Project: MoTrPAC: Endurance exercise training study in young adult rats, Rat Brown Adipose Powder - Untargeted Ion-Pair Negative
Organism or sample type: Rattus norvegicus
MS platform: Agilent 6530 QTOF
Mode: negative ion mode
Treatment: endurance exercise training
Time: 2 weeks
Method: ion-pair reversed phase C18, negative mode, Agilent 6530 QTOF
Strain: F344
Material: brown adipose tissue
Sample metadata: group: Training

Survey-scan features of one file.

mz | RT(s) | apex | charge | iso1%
310.204 | 19 | 1.4e4 | 1 | 21
1024.940 | 63 | 2.7e4 | - | -
838.989 | 65 | 1.9e4 | - | -
141.025 | 67 | 3.0e5 | 1 | 6
583.010 | 67 | 1.2e5 | - | -
156.999 | 67 | 7.8e4 | 1 | 6
59.017 | 67 | 5.2e4 | - | -
1088.895 | 67 | 3.3e4 | - | -
1006.887 | 67 | 2.9e4 | - | -
975.946 | 67 | 2.6e4 | - | -
1008.890 | 67 | 1.7e4 | - | -
924.881 | 67 | 1.6e4 | - | -
220.119 | 73 | 1.1e5 | - | -
146.083 | 73 | 3.9e4 | - | -
239.077 | 73 | 1.3e4 | - | -
145.062 | 74 | 8.8e4 | 1 | 5
285.113 | 74 | 4.3e4 | - | -
316.117 | 74 | 3.1e4 | - | -
179.056 | 74 | 2.7e4 | - | -
104.036 | 74 | 2.2e4 | - | -
214.049 | 74 | 1.6e4 | - | -
131.046 | 74 | 1.3e4 | - | -
242.080 | 74 | 1.2e4 | - | -
402.164 | 74 | 1.2e4 | - | -
410.127 | 75 | 1.3e5 | - | -
381.110 | 75 | 9.0e4 | 1 | 12
660.156 | 75 | 7.8e4 | 1 | 22
785.171 | 75 | 5.1e4 | 1 | 28
910.185 | 75 | 4.3e4 | 1 | 31
535.142 | 75 | 1.7e4 | 1 | 17
1167.288 | 75 | 1.6e4 | - | -
631.136 | 76 | 4.5e4 | - | -
756.151 | 76 | 4.4e4 | - | -
1035.199 | 76 | 3.6e4 | - | -
79.958 | 76 | 3.5e4 | - | -
1160.214 | 76 | 3.0e4 | - | -
839.121 | 76 | 1.3e4 | - | -
964.135 | 76 | 1.3e4 | - | -
1008.178 | 76 | 1.3e4 | - | -
1089.150 | 76 | 1.1e4 | - | -
249.023 | 77 | 2.8e5 | 1 | 7
499.052 | 77 | 2.1e5 | 1 | 14
874.095 | 77 | 1.9e5 | 1 | 26
749.081 | 77 | 1.7e5 | 1 | 22
999.109 | 77 | 1.4e5 | 1 | 29
624.066 | 77 | 1.2e5 | 1 | 20
1124.124 | 77 | 1.1e5 | 1 | 37
1131.194 | 77 | 4.2e4 | - | -
881.164 | 77 | 3.9e4 | - | -
374.037 | 77 | 2.0e4 | 1 | 11
1133.194 | 77 | 1.7e4 | 1 | 38
991.173 | 77 | 1.6e4 | 1 | 32
1116.188 | 77 | 1.5e4 | 1 | 37
866.159 | 77 | 1.4e4 | 1 | 30
616.130 | 77 | 1.3e4 | 1 | 17
741.145 | 77 | 1.3e4 | - | -
124.008 | 78 | 4.0e5 | 1 | 3
880.150 | 78 | 9.3e4 | - | -
755.136 | 78 | 7.8e4 | - | -
1005.164 | 78 | 5.4e4 | 1 | 69
1137.245 | 78 | 1.4e4 | - | -
505.107 | 79 | 1.2e5 | - | -
630.122 | 79 | 1.2e5 | - | -
636.177 | 79 | 8.8e4 | 1 | 28
886.206 | 79 | 6.8e4 | 1 | 37
761.191 | 79 | 3.5e4 | - | -
364.093 | 79 | 2.8e4 | 1 | 13
380.092 | 79 | 2.7e4 | - | -
1011.219 | 79 | 2.5e4 | 1 | 51
762.204 | 79 | 1.7e4 | - | -
466.125 | 79 | 1.4e4 | 1 | 17
511.162 | 80 | 5.0e4 | 1 | 21
892.261 | 80 | 3.7e4 | - | -
898.316 | 80 | 1.8e4 | - | -
767.247 | 80 | 1.2e4 | - | -
88.041 | 81 | 4.1e4 | 1 | 4
452.138 | 81 | 4.0e4 | - | -
130.063 | 81 | 3.6e4 | 1 | 7
397.117 | 81 | 3.1e4 | - | -
427.128 | 81 | 2.7e4 | 1 | 21
367.105 | 81 | 2.2e4 | - | -
589.262 | 81 | 1.4e4 | - | -
228.082 | 83 | 3.4e4 | 1 | 11
353.096 | 83 | 3.1e4 | - | -
125.019 | 83 | 3.1e4 | - | -
457.171 | 83 | 2.8e4 | - | -
242.080 | 84 | 2.6e4 | - | -
369.101 | 84 | 1.5e4 | - | -
168.043 | 84 | 1.2e4 | - | -
140.012 | 85 | 3.9e4 | - | -
116.072 | 85 | 3.8e4 | 1 | 6
323.078 | 85 | 2.0e4 | 1 | 12
78.960 | 85 | 1.6e4 | - | -
299.138 | 85 | 1.5e4 | - | -
111.020 | 104 | 2.5e4 | - | -
148.044 | 108 | 2.5e4 | 1 | 9
319.077 | 108 | 1.8e4 | 1 | 13
226.084 | 108 | 1.5e4 | - | -
375.135 | 108 | 1.3e4 | 1 | 20
306.033 | 109 | 1.5e4 | 1 | 16
230.047 | 109 | 1.4e4 | - | -
141.017 | 116 | 1.6e4 | - | -
234.976 | 120 | 1.6e4 | 1 | 11
381.010 | 121 | 1.5e4 | - | -
299.007 | 122 | 1.5e4 | - | -
463.013 | 122 | 1.1e4 | - | -
217.003 | 124 | 2.7e4 | 1 | 10
180.067 | 132 | 3.5e4 | 1 | 11
333.143 | 132 | 2.1e4 | 1 | 15
151.026 | 136 | 5.4e4 | 1 | 6
370.080 | 139 | 1.4e4 | 1 | 17
288.077 | 140 | 1.9e4 | 1 | 13
212.091 | 141 | 2.0e4 | 1 | 12
447.172 | 141 | 1.1e4 | - | -
365.168 | 142 | 2.1e4 | 1 | 16
283.164 | 143 | 7.7e4 | 1 | 15
130.088 | 143 | 4.5e4 | 1 | 8
436.242 | 143 | 4.2e4 | 1 | 17
430.224 | 143 | 3.5e4 | 1 | 30
289.184 | 143 | 2.5e4 | 1 | 12
359.150 | 143 | 2.4e4 | 1 | 20
583.300 | 143 | 2.3e4 | 1 | 30
512.227 | 143 | 2.3e4 | 1 | 22
448.196 | 143 | 2.1e4 | 1 | 22
601.272 | 143 | 1.6e4 | 1 | 34
442.261 | 143 | 1.5e4 | 1 | 16
665.304 | 143 | 1.1e4 | 1 | 36
454.216 | 143 | 1.1e4 | 1 | 25
374.157 | 144 | 5.8e4 | 1 | 19
243.062 | 144 | 5.2e4 | 1 | 14
589.319 | 144 | 2.5e4 | 1 | 23
518.246 | 144 | 1.7e4 | 1 | 24
530.199 | 144 | 1.5e4 | 1 | 30
377.123 | 145 | 1.5e4 | - | -
441.153 | 146 | 1.8e4 | - | -
116.929 | 147 | 9.4e4 | - | -
130.945 | 147 | 1.7e4 | 1 | 16
117.929 | 147 | 1.2e4 | - | -
141.017 | 152 | 1.2e4 | - | -
216.854 | 152 | 1.1e4 | - | -
299.007 | 154 | 1.2e4 | 1 | 13
381.010 | 154 | 1.1e4 | 1 | 17
217.004 | 158 | 2.1e4 | - | -
234.976 | 158 | 1.3e4 | - | -
980.018 | 195 | 5.6e5 | 1 | 23
1037.931 | 195 | 2.1e5 | 1 | 32
1051.947 | 195 | 3.6e4 | 1 | 35
982.995 | 195 | 2.1e4 | 1 | 21
966.001 | 195 | 1.5e4 | 1 | 25
1079.942 | 195 | 1.3e4 | 1 | 38
267.074 | 217 | 1.3e4 | 1 | 15
315.081 | 224 | 3.3e4 | 1 | 13
146.046 | 225 | 3.1e4 | 1 | 8
245.971 | 225 | 2.5e4 | 1 | 16
183.971 | 225 | 2.3e4 | 1 | 14
331.047 | 225 | 2.1e4 | 1 | 12
116.929 | 232 | 2.7e4 | 1 | 13
217.003 | 242 | 1.5e4 | - | -
158.939 | 252 | 1.2e4 | - | -
167.021 | 263 | 3.0e4 | 1 | 7
183.016 | 265 | 1.8e4 | - | -
217.003 | 274 | 1.4e4 | 1 | 9
116.929 | 281 | 2.0e4 | - | -
164.072 | 282 | 1.4e4 | 1 | 14
158.939 | 287 | 1.4e4 | 1 | 18
487.100 | 297 | 5.9e4 | 1 | 17
428.027 | 297 | 1.9e4 | 1 | 18
547.122 | 298 | 7.0e4 | 1 | 20
605.036 | 298 | 2.0e4 | 1 | 28
569.103 | 298 | 1.3e4 | 1 | 35
975.207 | 298 | 1.2e4 | 1 | 32
425.081 | 310 | 4.4e4 | 1 | 31
445.053 | 318 | 1.0e5 | 1 | 16
679.194 | 320 | 1.4e4 | 1 | 35
291.989 | 322 | 1.2e4 | - | -
333.060 | 323 | 5.4e4 | 1 | 12
135.030 | 327 | 1.5e4 | - | -
841.246 | 331 | 1.2e4 | 1 | 38
273.038 | 333 | 1.8e5 | 1 | 8
547.084 | 333 | 1.6e5 | 1 | 17
372.963 | 333 | 4.4e4 | 1 | 23
843.111 | 333 | 2.8e4 | 1 | 22
569.065 | 333 | 2.6e4 | 1 | 18
599.996 | 333 | 1.6e4 | 1 | 22
355.041 | 333 | 1.4e4 | 1 | 11
435.959 | 340 | 2.5e4 | 1 | 20
173.009 | 341 | 6.0e4 | 1 | 9
142.999 | 341 | 2.6e4 | 1 | 7
347.025 | 341 | 1.9e4 | 1 | 19
440.106 | 342 | 7.9e4 | 1 | 19
511.027 | 342 | 2.9e4 | 1 | 22
493.017 | 342 | 1.4e4 | 1 | 32
129.020 | 342 | 1.3e4 | - | -
134.047 | 343 | 8.0e4 | 1 | 10
326.110 | 343 | 5.6e4 | 1 | 18
266.090 | 343 | 2.9e4 | 1 | 20
439.043 | 343 | 2.1e4 | 1 | 24
586.097 | 343 | 1.5e4 | 1 | 32
533.186 | 343 | 1.4e4 | 1 | 27
382.030 | 344 | 1.2e4 | 1 | 18
